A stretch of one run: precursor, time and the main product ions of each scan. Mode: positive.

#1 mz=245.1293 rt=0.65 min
strong (>30%): 245.1309
medium (5-30%): 81.0353 98.0600 120.0817 154.0847 169.0835 172.1099 174.9785 176.0235 176.9400 197.9366 201.1282 201.9727 216.9677 217.1364 218.1363 219.0262 219.1450

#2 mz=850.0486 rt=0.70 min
strong (>30%): 808.0015
medium (5-30%): 173.9958 184.9959 226.9143 274.9746 284.9226 319.9425 409.2056 447.8189 543.9588 628.0178 635.9654 675.9989 695.9925 744.8522 789.9690 809.0029 850.0449

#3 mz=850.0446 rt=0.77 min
strong (>30%): 808.0013
medium (5-30%): 187.9548 246.9215 299.9310 317.9401 319.9326 320.9313 339.9414 411.9598 473.9503 543.9630 563.9600 654.0080 675.9736 809.0025 850.0519
weak (<5%): 310.9538 603.1643

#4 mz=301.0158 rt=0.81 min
strong (>30%): 221.0603
medium (5-30%): 77.0067 108.0703 159.0808 181.0371 185.0830 186.0884 219.0425 222.0593 223.0580 225.8701 226.9427 244.0529 257.0327 301.0188
weak (<5%): 84.9569 206.0306 210.0511

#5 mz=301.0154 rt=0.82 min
strong (>30%): 221.0591
medium (5-30%): 107.0615 169.0657 185.0830 186.0926 222.0608 223.0551 301.0146
weak (<5%): 95.0515 108.0686 136.9352 147.0373 167.0515 170.0050 184.0724 228.1187 232.0338 233.0369

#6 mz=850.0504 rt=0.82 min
strong (>30%): 245.9344 808.0027 809.0010
medium (5-30%): 128.9554 227.9314 247.9312 253.9895 298.9435 319.9403 339.9510 420.1069 451.9488 465.4581 655.9645 675.9771 701.5781 751.2621 850.0462

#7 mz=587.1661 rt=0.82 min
strong (>30%): 587.1715
medium (5-30%): 127.0326 153.0359 182.0266 191.0419 192.9953 201.0116 218.9927 237.0255 242.0634 263.0689 291.0638 308.1426 345.0489 346.0579 427.1020 447.7395 506.1400

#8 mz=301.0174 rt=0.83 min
strong (>30%): 221.0587
medium (5-30%): 108.0676 144.0456 185.0802 186.0939 187.0966 222.0615 223.0530 301.0169
weak (<5%): 107.0604 123.1198 132.8834 188.9483 201.0804 204.0317 236.9741 241.1633 273.0464

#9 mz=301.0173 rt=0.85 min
strong (>30%): 186.0915 221.0592
medium (5-30%): 169.0634 170.0703 185.0839 222.0547 223.0542
weak (<5%): 108.0631 133.0670 145.8960 158.0680 179.9925 187.0981 197.1369 204.0348 233.0387 239.0896 248.9355

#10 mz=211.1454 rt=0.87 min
strong (>30%): 211.1457
medium (5-30%): 86.0981 114.0939 138.1292 153.0628 154.0752 183.1524
weak (<5%): 85.0670 98.0632 99.0638 107.0478 110.0999 123.0499 132.1009 149.0496 181.0410 182.9982 184.1055

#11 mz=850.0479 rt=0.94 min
strong (>30%): 808.0027
medium (5-30%): 169.0495 225.9327 243.9470 245.9348 299.9216 377.1714 412.8566 431.9587 459.8330 493.9229 518.8661 563.9797 581.7477 655.9866 724.6122 809.0046 809.0803

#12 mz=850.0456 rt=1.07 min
strong (>30%): 808.0046
medium (5-30%): 129.0519 153.9636 223.9244 227.9245 245.9419 246.9216 256.0110 267.1108 319.8706 319.9441 414.8367 428.0170 451.9862 563.9678 675.9876 678.6807 809.0079

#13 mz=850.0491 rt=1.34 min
strong (>30%): 808.0015
medium (5-30%): 180.9679 243.9405 245.9307 248.9183 253.9449 305.0495 319.9352 353.8616 394.3747 425.3370 431.9473 451.9617 557.7135 563.9924 675.9794 808.9977 850.0528

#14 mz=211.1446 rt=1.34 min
strong (>30%): 211.1463
medium (5-30%): 98.0588 154.0718 183.1514
weak (<5%): 84.9606 86.0941 97.0592 100.0739 112.0415 113.0846 114.0884 117.9938 125.0757 136.9903 153.0723 165.1053 179.0847 201.0026

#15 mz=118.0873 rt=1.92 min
strong (>30%): 118.0845
medium (5-30%): 95.0144 101.0223

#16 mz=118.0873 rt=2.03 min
strong (>30%): 118.0856
medium (5-30%): 78.9858 99.0445

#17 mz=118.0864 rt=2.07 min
strong (>30%): 118.0876
medium (5-30%): 96.9945

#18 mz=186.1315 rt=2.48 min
strong (>30%): 79.0214 145.1048 163.1156
medium (5-30%): 77.0046 93.0394 98.0274 101.0582 105.9325 107.0520 125.1010 127.0957 146.1051 160.0364 160.9526 161.0742 163.0765 181.1273 186.1309

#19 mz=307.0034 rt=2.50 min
strong (>30%): 307.0060
medium (5-30%): 84.0836 99.0443 115.0485 121.0149 135.0512 147.1154 157.0183 158.0078 162.0114 223.0990 226.0439 236.0392 247.1484 254.0284 286.0205 287.0055 305.1763

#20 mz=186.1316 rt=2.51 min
strong (>30%): 163.1168
medium (5-30%): 75.0272 79.0190 86.0933 99.0643 102.9731 107.0206 107.0525 123.0824 127.0923 128.9497 145.1031 161.0976 164.1152 181.1246 181.9501 182.1286 184.0889

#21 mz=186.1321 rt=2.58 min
strong (>30%): 163.1168 181.1268
medium (5-30%): 75.0281 79.0222 127.0939 145.1050 164.1130 182.1286 186.1281
weak (<5%): 84.9585 85.0284 86.0949 89.0414 99.0630 107.0532 155.0072 163.9431 169.1071

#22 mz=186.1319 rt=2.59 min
strong (>30%): 163.1148
medium (5-30%): 75.0266 93.0351 107.0539 112.0640 113.0418 121.0735 126.0605 127.0932 145.1053 146.1106 157.1394 164.1179 181.1265 186.1329
weak (<5%): 87.0971 173.0807 182.1161

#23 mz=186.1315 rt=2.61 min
strong (>30%): 127.0943 163.1147 181.1267
medium (5-30%): 77.0042 79.0204 89.0418 93.0382 99.0621 145.0870 145.1059 147.0969 161.1078 164.1192 179.8043 186.1308
weak (<5%): 121.0724 157.1339 169.1040

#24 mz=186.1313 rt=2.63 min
strong (>30%): 145.1053 163.1140 181.1271
medium (5-30%): 75.0249 127.0951 146.1070 161.0699 164.1178 182.1184 186.1323
weak (<5%): 85.0297 85.0661 104.0575 117.0728 125.9933 131.9819 181.9496 184.0872

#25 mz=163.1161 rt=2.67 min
strong (>30%): 76.9993 79.0244 107.0142 107.0512 119.0247 127.1002 128.0560 137.0574 140.0576 140.0735 149.0643 151.0647 160.0756
medium (5-30%): 89.0055 109.0210 137.0271 140.9813 160.0487

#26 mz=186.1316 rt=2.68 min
strong (>30%): 163.1151
medium (5-30%): 75.0237 79.0218 93.0352 127.0936 128.0967 145.1051 164.1178 181.1250 182.1266 186.1306
weak (<5%): 75.0776 77.0074 95.0161 107.0516 121.0649 146.1071 165.1153

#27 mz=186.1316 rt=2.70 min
strong (>30%): 163.1168
medium (5-30%): 75.0262 79.0214 93.0348 107.0522 127.0931 145.1058 164.1174 181.1277 182.1307 186.1290
weak (<5%): 89.0411 111.0413 111.0595 117.0728 121.0678 151.9971 157.1328

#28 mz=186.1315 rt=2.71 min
strong (>30%): 145.1032 163.1152
medium (5-30%): 75.0263 77.0100 79.0204 93.0398 127.0929 164.1175 181.1265 186.1314
weak (<5%): 83.0870 86.0965 89.0446 99.0638 100.0675 115.0574 125.0662 184.0887

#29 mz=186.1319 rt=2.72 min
strong (>30%): 163.1158
medium (5-30%): 75.0268 79.0216 93.0355 107.0503 127.0942 135.0848 145.1044 164.1209 181.1245 186.1320
weak (<5%): 76.0270 89.0394 99.0630 117.0715 146.1069 162.0797 182.1373

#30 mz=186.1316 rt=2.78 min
strong (>30%): 145.1046 163.1160
medium (5-30%): 75.0264 77.0075 93.0358 99.0628 127.0939 164.1147 181.1279 186.1333
weak (<5%): 92.0654 97.0484 107.0519 121.0854 167.1311 176.0537 182.1189 183.1266

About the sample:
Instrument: maXis
Study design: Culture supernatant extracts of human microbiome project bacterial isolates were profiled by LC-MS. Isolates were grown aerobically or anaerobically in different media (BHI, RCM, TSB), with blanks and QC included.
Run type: blank
Method: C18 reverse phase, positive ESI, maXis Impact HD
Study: HMP cultures full set
MassIVE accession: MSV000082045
